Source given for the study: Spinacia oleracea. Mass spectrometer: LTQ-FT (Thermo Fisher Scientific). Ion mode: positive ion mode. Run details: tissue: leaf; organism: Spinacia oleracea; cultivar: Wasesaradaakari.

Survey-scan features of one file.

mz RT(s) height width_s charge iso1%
691.046 2477 2.3e4 7 - -
552.834 2477 1.9e4 14 - -
394.885 2477 1.8e4 11 - -
425.262 2477 1.5e4 11 - -
345.527 2477 8.5e3 5 - -
309.998 2479 2.3e4 25 - -
502.582 2479 1.4e4 13 - -
368.566 2479 8.5e3 14 - -
614.285 2481 2.7e4 15 - -
1258.874 2481 2.3e4 15 1 69
502.599 2481 1.7e4 17 - -
234.530 2481 1.6e4 20 - -
1105.685 2481 1.5e4 11 - -
1217.894 2481 1.5e4 15 1 76
1011.629 2481 1.4e4 10 - -
890.356 2481 1.1e4 13 1 46
677.376 2481 1.1e4 8 - -
553.279 2481 1.1e4 13 1 55
368.576 2481 9.7e3 17 - -
864.434 2482 2.8e4 15 1 46
257.661 2482 1.9e4 11 - -
1187.882 2482 1.5e4 15 1 87
1051.622 2482 1.3e4 11 1 63
368.582 2482 9.2e3 15 - -
1067.574 2484 2.6e4 15 2 99
691.068 2484 2.5e4 8 - -
552.870 2484 2.2e4 10 - -
585.376 2484 2.0e4 13 1 26
789.788 2484 2.0e4 11 - -
552.858 2484 2.0e4 10 - -
537.305 2484 1.6e4 13 1 42
394.909 2484 1.6e4 10 - -
425.278 2484 1.4e4 17 - -
394.903 2484 1.4e4 17 - -
460.725 2484 1.2e4 15 - -
599.392 2484 1.1e4 15 - -
532.338 2484 1.1e4 13 - -
236.184 2486 2.7e4 22 - -
691.081 2486 2.6e4 15 - -
423.275 2486 2.2e4 11 - -
502.609 2486 1.6e4 19 - -
1146.756 2486 8.7e3 13 - -
308.001 2488 2.0e4 22 - -
394.916 2488 1.4e4 11 - -
921.451 2488 1.3e4 24 - -
460.732 2490 1.4e4 31 - -
1382.145 2490 1.3e4 20 - -
351.794 2492 9.2e3 258 - -
541.282 2494 2.5e4 55 - -
595.290 2499 1.0e4 16 - -
291.707 2500 2.7e4 10 2 28
194.475 2500 1.6e4 11 3 39
425.290 2500 1.3e4 13 - -
835.535 2500 1.1e4 60 - -
649.412 2500 9.1e3 10 - -
615.405 2500 8.9e3 27 - -
599.411 2502 2.9e4 11 1 44
614.315 2502 1.6e4 8 - -
789.826 2502 1.4e4 10 - -
552.884 2502 1.3e4 15 - -
551.855 2502 1.2e4 86 - -
633.417 2502 9.5e3 11 - -
291.712 2502 8.5e3 11 2 33
541.615 2503 9.2e3 16 - -
351.787 2505 2.4e4 181 - -
614.294 2505 2.3e4 6 - -
552.867 2505 1.9e4 6 - -
502.613 2505 1.3e4 22 - -
368.582 2505 1.0e4 25 - -
691.090 2508 2.5e4 29 - -
614.303 2508 2.4e4 8 - -
552.875 2508 2.3e4 27 - -
394.913 2508 1.6e4 11 - -
921.435 2508 1.5e4 48 - -
492.309 2508 1.4e4 11 - -
315.093 2508 1.4e4 8 - -
706.587 2508 1.3e4 125 - -
368.585 2508 1.1e4 8 - -
1162.203 2508 8.6e3 23 - -
236.184 2510 2.3e4 23 - -
789.789 2510 1.6e4 19 - -
502.597 2510 1.2e4 18 - -
460.718 2510 1.1e4 13 - -
811.920 2512 3.0e4 72 - -
308.001 2512 1.8e4 18 - -
309.998 2513 2.0e4 45 - -
551.353 2513 1.5e4 47 - -
425.283 2513 1.2e4 8 - -
1311.853 2513 8.6e3 128 1 106
614.293 2515 1.9e4 10 - -
552.865 2515 1.8e4 10 - -
394.907 2515 1.4e4 8 - -
502.606 2515 1.2e4 10 - -
681.408 2517 1.6e4 15 - -
234.530 2517 1.6e4 13 - -
810.530 2518 2.0e4 438 - -
691.100 2522 1.6e4 12 - -
236.184 2524 2.3e4 13 - -
234.530 2524 1.7e4 32 - -
774.603 2524 1.4e4 481 - -
